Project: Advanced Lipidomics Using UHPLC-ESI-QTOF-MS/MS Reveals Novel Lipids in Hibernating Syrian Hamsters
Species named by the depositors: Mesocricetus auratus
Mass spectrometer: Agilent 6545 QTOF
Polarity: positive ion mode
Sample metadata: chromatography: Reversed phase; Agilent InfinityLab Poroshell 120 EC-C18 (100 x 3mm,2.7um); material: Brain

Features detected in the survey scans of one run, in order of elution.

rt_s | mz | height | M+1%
56 | 297.242 | 1.3e3 | -
56 | 371.149 | 1.2e3 | -
56 | 393.274 | 1.2e3 | -
56 | 442.337 | 9.4e2 | -
56 | 161.129 | 9.4e2 | -
56 | 385.199 | 8.3e2 | -
56 | 550.314 | 6.4e2 | -
56 | 221.118 | 6.0e2 | -
56 | 413.302 | 5.9e2 | -
56 | 364.268 | 5.9e2 | -
56 | 287.206 | 5.5e2 | -
56 | 419.183 | 5.4e2 | -
56 | 341.207 | 5.4e2 | -
56 | 431.268 | 5.1e2 | -
56 | 379.247 | 4.9e2 | -
56 | 371.219 | 4.8e2 | -
56 | 501.318 | 4.8e2 | -
56 | 441.295 | 1.6e3 | 31
56 | 258.206 | 1.6e3 | 29
56 | 407.252 | 1.3e3 | 32
56 | 385.269 | 1.3e3 | -
56 | 401.264 | 1.1e3 | -
56 | 365.231 | 7.7e2 | -
56 | 421.199 | 7.3e2 | -
56 | 363.216 | 7.2e2 | -
56 | 433.274 | 6.5e2 | -
56 | 423.214 | 6.3e2 | -
56 | 189.134 | 6.2e2 | -
56 | 296.230 | 5.0e2 | -
56 | 445.293 | 4.7e2 | -
56 | 179.108 | 4.5e2 | -
58 | 439.280 | 1.8e3 | -
58 | 351.194 | 1.5e3 | -
58 | 346.258 | 8.8e2 | 38
58 | 254.186 | 8.3e2 | -
58 | 500.378 | 8.2e2 | -
58 | 373.178 | 6.0e2 | -
58 | 301.218 | 4.9e2 | -
59 | 311.222 | 2.1e3 | -
59 | 333.204 | 1.4e3 | -
59 | 349.178 | 1.2e3 | -
59 | 508.267 | 8.5e2 | 37
59 | 459.306 | 8.2e2 | -
59 | 309.206 | 8.0e2 | -
59 | 485.322 | 7.4e2 | -
59 | 363.251 | 6.3e2 | -
59 | 184.170 | 6.0e2 | -
59 | 439.316 | 5.8e2 | -
59 | 526.313 | 5.7e2 | -
59 | 568.325 | 5.4e2 | -
59 | 396.279 | 5.4e2 | -
59 | 383.253 | 1.6e3 | 37
59 | 337.234 | 1.6e3 | -
59 | 255.170 | 1.6e3 | -
59 | 401.301 | 1.4e3 | -
59 | 455.275 | 1.3e3 | 37
59 | 457.290 | 1.3e3 | 38
59 | 313.237 | 1.1e3 | -
59 | 399.214 | 1.1e3 | -
59 | 419.311 | 8.7e2 | -
59 | 505.365 | 8.5e2 | -
59 | 389.300 | 8.2e2 | -
59 | 388.288 | 8.1e2 | -
59 | 510.318 | 7.9e2 | -
59 | 383.219 | 7.8e2 | -
59 | 445.328 | 6.7e2 | -
59 | 343.224 | 6.6e2 | -
59 | 467.311 | 6.4e2 | -
59 | 708.443 | 6.3e2 | 45
59 | 558.422 | 6.2e2 | -
59 | 394.277 | 6.2e2 | -
59 | 451.277 | 6.1e2 | -
59 | 549.388 | 5.9e2 | -
59 | 431.312 | 5.7e2 | -
59 | 415.277 | 5.7e2 | -
59 | 510.283 | 5.6e2 | -
59 | 455.312 | 5.1e2 | -
59 | 668.377 | 5.0e2 | -
59 | 331.190 | 4.8e2 | -
59 | 487.345 | 4.7e2 | -
59 | 465.300 | 4.6e2 | -
59 | 710.422 | 4.6e2 | -
59 | 481.290 | 4.4e2 | -
59 | 610.334 | 4.4e2 | -
60 | 367.188 | 1.9e3 | -
60 | 353.210 | 1.7e3 | 21
60 | 443.310 | 9.4e2 | -
60 | 652.381 | 7.4e2 | 53
60 | 348.274 | 6.7e2 | -
60 | 367.251 | 6.6e2 | -
60 | 338.239 | 6.6e2 | -
60 | 369.237 | 6.5e2 | -
60 | 638.366 | 6.3e2 | -
60 | 469.328 | 6.3e2 | -
60 | 421.270 | 6.2e2 | -
60 | 373.305 | 6.1e2 | -
60 | 429.260 | 5.8e2 | -
60 | 391.254 | 5.7e2 | -
60 | 415.319 | 5.6e2 | -
60 | 650.366 | 5.5e2 | -
60 | 594.305 | 5.4e2 | -
60 | 423.285 | 5.4e2 | -
60 | 694.427 | 5.2e2 | -
60 | 447.342 | 5.2e2 | -
60 | 461.322 | 5.1e2 | -
60 | 328.248 | 4.8e2 | -
60 | 437.264 | 4.6e2 | -
60 | 447.307 | 4.5e2 | -
60 | 417.296 | 1.1e3 | -
60 | 483.306 | 7.1e2 | -
60 | 257.186 | 6.6e2 | -
60 | 471.305 | 4.9e2 | -
60 | 353.270 | 4.5e2 | -
62 | 430.244 | 7.9e2 | -
62 | 312.224 | 6.0e2 | -
62 | 103.131 | 5.3e2 | -
62 | 178.122 | 5.3e2 | -
62 | 316.236 | 4.5e2 | -
63 | 419.312 | 5.5e2 | -
63 | 215.176 | 5.2e2 | -
63 | 307.167 | 5.2e2 | -
64 | 400.305 | 1.7e3 | -
64 | 269.211 | 1.4e3 | 27
64 | 176.122 | 1.2e3 | -
64 | 366.299 | 9.3e2 | 33
64 | 291.194 | 8.7e2 | -
64 | 130.087 | 8.2e2 | -
64 | 327.264 | 8.1e2 | -
64 | 130.097 | 7.8e2 | -
64 | 393.272 | 6.0e2 | -
64 | 533.394 | 4.6e2 | -
64 | 251.200 | 1.4e3 | -
64 | 401.303 | 1.1e3 | -
64 | 445.289 | 4.9e2 | -
64 | 382.294 | 1.5e3 | -
64 | 397.201 | 9.8e2 | -
64 | 268.202 | 8.7e2 | -
64 | 399.285 | 8.5e2 | -
64 | 305.000 | 5.8e2 | -
64 | 155.107 | 5.8e2 | -
64 | 502.281 | 5.5e2 | -
64 | 449.312 | 5.4e2 | -
65 | 281.138 | 2.1e3 | 24
65 | 507.366 | 1.7e3 | 33
65 | 460.270 | 1.3e3 | -
65 | 431.304 | 1.2e3 | -
65 | 453.168 | 1.1e3 | 38
65 | 574.338 | 1.0e3 | -
65 | 562.337 | 9.4e2 | -
65 | 548.321 | 9.4e2 | -
65 | 516.331 | 8.7e2 | -
65 | 295.118 | 8.6e2 | -
65 | 560.326 | 8.5e2 | 56
65 | 447.298 | 8.3e2 | -
65 | 544.364 | 7.0e2 | -
65 | 536.298 | 7.0e2 | -
65 | 511.281 | 6.4e2 | -
65 | 475.338 | 6.1e2 | -
65 | 505.353 | 5.9e2 | -
65 | 540.446 | 5.1e2 | -
65 | 491.334 | 5.0e2 | -
65 | 107.086 | 4.8e2 | -
65 | 135.080 | 1.7e3 | -
65 | 588.354 | 5.4e2 | -
65 | 488.300 | 5.3e2 | -
66 | 416.337 | 7.5e2 | -
66 | 198.185 | 4.9e2 | -
67 | 432.332 | 6.7e2 | -
67 | 555.351 | 5.5e2 | -
67 | 638.366 | 4.9e2 | -
67 | 458.349 | 4.7e2 | -
67 | 337.273 | 4.7e2 | -
67 | 395.290 | 7.9e2 | -
67 | 442.341 | 9.0e2 | -
67 | 368.301 | 6.6e2 | -
67 | 147.114 | 5.8e2 | -
67 | 144.927 | 5.6e2 | -
67 | 545.380 | 4.8e2 | -
68 | 497.308 | 5.1e2 | -
69 | 341.263 | 1.0e3 | -
69 | 414.321 | 6.1e2 | -
69 | 431.258 | 5.5e2 | -
69 | 504.364 | 5.0e2 | -
69 | 465.261 | 6.2e2 | -
69 | 383.253 | 7.0e2 | -
69 | 267.231 | 5.8e2 | -
69 | 300.202 | 5.3e2 | -
70 | 283.227 | 1.3e3 | -
70 | 341.278 | 1.0e3 | -
70 | 339.261 | 9.9e2 | -
70 | 488.367 | 7.8e2 | -
70 | 599.388 | 5.0e2 | -
70 | 281.211 | 4.5e2 | -
70 | 265.216 | 1.5e3 | 26
70 | 431.312 | 7.4e2 | -
70 | 305.209 | 6.3e2 | -
70 | 179.143 | 4.8e2 | -
70 | 397.305 | 5.5e2 | -
71 | 355.259 | 1.8e3 | 33
71 | 489.368 | 1.4e3 | 41
71 | 366.300 | 7.0e2 | -
71 | 465.307 | 6.9e2 | -
71 | 333.183 | 5.4e2 | -
71 | 384.309 | 2.1e3 | -
71 | 156.077 | 1.4e3 | -
71 | 523.362 | 8.5e2 | -
71 | 278.219 | 5.1e2 | -
71 | 253.216 | 6.7e2 | -
71 | 100.075 | 4.6e2 | -
72 | 507.367 | 1.3e3 | 35
72 | 449.312 | 9.0e2 | -
72 | 452.394 | 6.8e2 | -
72 | 383.296 | 5.2e2 | -
72 | 341.267 | 9.4e2 | -
72 | 426.342 | 5.9e2 | -
72 | 555.348 | 1.2e3 | -
73 | 228.178 | 5.5e2 | -
73 | 330.264 | 5.6e2 | -
73 | 331.190 | 5.1e2 | -
73 | 576.326 | 5.1e2 | -
73 | 277.216 | 1.8e3 | -
73 | 226.134 | 5.8e2 | -
73 | 543.365 | 5.4e2 | -
74 | 110.071 | 1.2e3 | -
74 | 518.285 | 1.0e3 | -
74 | 516.269 | 5.9e2 | -
74 | 321.243 | 5.4e2 | -
74 | 178.123 | 5.1e2 | -
74 | 540.266 | 5.1e2 | -
74 | 317.209 | 9.9e2 | -
74 | 358.294 | 9.4e2 | -
74 | 343.296 | 1.7e3 | 23
75 | 513.302 | 9.0e2 | -
75 | 534.279 | 7.7e2 | -
75 | 354.282 | 8.0e2 | -
75 | 395.301 | 5.8e2 | -
76 | 496.302 | 2.0e3 | -
76 | 305.303 | 7.3e2 | -
76 | 343.221 | 6.0e2 | -
76 | 305.000 | 4.6e2 | -
76 | 329.268 | 6.2e2 | -
76 | 327.078 | 5.0e2 | -
76 | 281.247 | 1.3e3 | 22
76 | 425.301 | 7.9e2 | -
76 | 298.274 | 5.9e2 | -
77 | 321.240 | 9.6e2 | -
77 | 342.300 | 7.7e2 | -
77 | 444.378 | 5.3e2 | -
77 | 223.063 | 1.2e3 | -
77 | 230.248 | 5.6e2 | -
77 | 449.319 | 5.1e2 | -
77 | 297.082 | 5.0e2 | -
77 | 461.322 | 4.7e2 | -
77 | 263.200 | 4.6e2 | -
77 | 178.122 | 5.1e2 | -
78 | 357.302 | 4.8e2 | -
78 | 488.368 | 6.8e2 | -
79 | 221.116 | 5.8e2 | -
79 | 404.318 | 5.3e2 | -
79 | 178.108 | 5.0e2 | -
79 | 169.123 | 7.0e2 | -
79 | 327.253 | 6.9e2 | -
80 | 130.097 | 4.7e2 | -
80 | 198.185 | 5.1e2 | -
81 | 507.377 | 8.6e2 | -
81 | 293.248 | 5.3e2 | -
81 | 400.294 | 4.5e2 | -
81 | 416.346 | 8.8e2 | -
81 | 413.252 | 9.1e2 | -
81 | 353.209 | 8.8e2 | -
81 | 324.289 | 7.9e2 | -
81 | 428.384 | 5.4e2 | -
82 | 400.352 | 1.4e3 | -
82 | 337.235 | 7.2e2 | -
82 | 401.350 | 1.1e3 | -
82 | 263.237 | 6.5e2 | -
82 | 109.101 | 5.3e2 | -
83 | 505.382 | 5.6e2 | -
83 | 417.343 | 4.9e2 | -
83 | 293.252 | 4.5e2 | -
83 | 163.075 | 4.8e2 | -
84 | 377.279 | 8.0e2 | -
84 | 298.272 | 7.0e2 | -
84 | 516.369 | 6.0e2 | -
84 | 473.373 | 5.2e2 | -
84 | 342.300 | 5.2e2 | -
84 | 103.131 | 4.9e2 | -
84 | 393.271 | 4.9e2 | -
84 | 301.217 | 4.5e2 | -
84 | 399.320 | 7.7e2 | -
84 | 489.368 | 9.6e2 | 37
84 | 397.308 | 4.8e2 | -
85 | 403.316 | 1.6e3 | 35
85 | 157.170 | 4.6e2 | -
85 | 426.368 | 4.4e2 | -
86 | 362.290 | 2.1e3 | 28
86 | 454.347 | 1.1e3 | -
86 | 164.128 | 5.6e2 | -
86 | 442.345 | 5.3e2 | -
86 | 296.230 | 5.1e2 | -
86 | 582.376 | 4.6e2 | -
86 | 351.251 | 1.7e3 | 25
86 | 383.219 | 1.0e3 | -
86 | 335.220 | 4.5e2 | -
87 | 387.321 | 1.6e3 | -
87 | 367.245 | 1.3e3 | -
87 | 309.241 | 6.6e2 | -
87 | 687.335 | 6.1e2 | -
87 | 408.368 | 5.3e2 | -
88 | 295.227 | 1.9e3 | -
88 | 261.221 | 1.5e3 | 24
88 | 540.329 | 9.6e2 | -
88 | 349.235 | 7.7e2 | -
88 | 243.211 | 5.5e2 | -
88 | 439.268 | 1.2e3 | 34
88 | 293.248 | 9.4e2 | -
88 | 233.226 | 6.2e2 | -
88 | 524.334 | 5.4e2 | -
88 | 455.241 | 5.2e2 | -
88 | 506.324 | 1.4e3 | 34
88 | 277.216 | 1.2e3 | 28
88 | 311.258 | 4.9e2 | -
89 | 496.303 | 1.6e3 | 31
89 | 253.217 | 6.1e2 | -
89 | 169.122 | 5.6e2 | -
89 | 600.469 | 5.2e2 | -
89 | 164.930 | 1.4e3 | -
90 | 459.343 | 7.7e2 | -
90 | 417.338 | 7.5e2 | -
90 | 465.361 | 5.3e2 | -
90 | 650.366 | 4.6e2 | -
90 | 130.097 | 4.5e2 | -
90 | 670.392 | 4.5e2 | -
90 | 369.272 | 7.9e2 | -
90 | 416.348 | 7.3e2 | -
91 | 400.353 | 1.3e3 | -
91 | 507.379 | 7.5e2 | -
91 | 138.128 | 4.7e2 | -
91 | 401.353 | 8.7e2 | -
91 | 324.290 | 6.7e2 | -
91 | 184.170 | 4.5e2 | -
91 | 522.319 | 1.5e3 | -
91 | 178.123 | 5.4e2 | -
91 | 652.382 | 5.4e2 | -
92 | 471.320 | 4.8e2 | -
92 | 614.484 | 4.6e2 | -
92 | 165.055 | 6.4e2 | -
92 | 455.348 | 5.5e2 | -
92 | 250.144 | 5.1e2 | -
92 | 381.312 | 8.2e2 | -
92 | 398.335 | 6.9e2 | -
92 | 399.327 | 6.1e2 | -
93 | 427.316 | 1.4e3 | -
93 | 372.293 | 5.4e2 | -
93 | 433.331 | 1.0e3 | -
93 | 491.383 | 6.2e2 | -
93 | 150.112 | 8.8e2 | -
94 | 676.382 | 7.9e2 | -
94 | 380.337 | 4.8e2 | -
94 | 135.044 | 4.6e2 | -
95 | 417.336 | 8.0e2 | -
95 | 677.385 | 5.6e2 | -
95 | 126.110 | 5.0e2 | -
95 | 559.374 | 4.9e2 | -
96 | 690.397 | 1.5e3 | 37
96 | 405.286 | 7.6e2 | -
96 | 293.248 | 5.6e2 | -
96 | 369.263 | 5.3e2 | -
96 | 583.335 | 6.9e2 | -
96 | 413.292 | 6.7e2 | -
96 | 525.282 | 6.6e2 | -
96 | 345.239 | 4.7e2 | -
96 | 149.023 | 7.2e2 | -
97 | 386.292 | 1.1e3 | -
97 | 323.258 | 7.8e2 | -
97 | 406.315 | 5.9e2 | -
97 | 142.948 | 4.7e2 | -
97 | 386.309 | 7.4e2 | -
97 | 316.284 | 7.3e2 | -
97 | 558.421 | 4.5e2 | -
98 | 298.083 | 8.3e2 | -
98 | 650.366 | 1.6e3 | 38
98 | 371.101 | 8.0e2 | -
98 | 149.044 | 6.6e2 | -
98 | 624.313 | 4.6e2 | -
98 | 297.082 | 1.9e3 | -
98 | 223.064 | 1.8e3 | -
98 | 411.271 | 6.9e2 | -
98 | 299.080 | 5.5e2 | -
98 | 390.111 | 5.4e2 | -
99 | 372.311 | 1.6e3 | 31
99 | 389.111 | 1.0e3 | -
99 | 664.382 | 9.7e2 | 39
99 | 263.237 | 9.7e2 | -
99 | 281.051 | 6.6e2 | -
99 | 337.274 | 5.5e2 | -
99 | 395.277 | 1.9e3 | 26
99 | 539.298 | 1.4e3 | 34
99 | 561.279 | 5.5e2 | -
99 | 708.408 | 5.2e2 | -
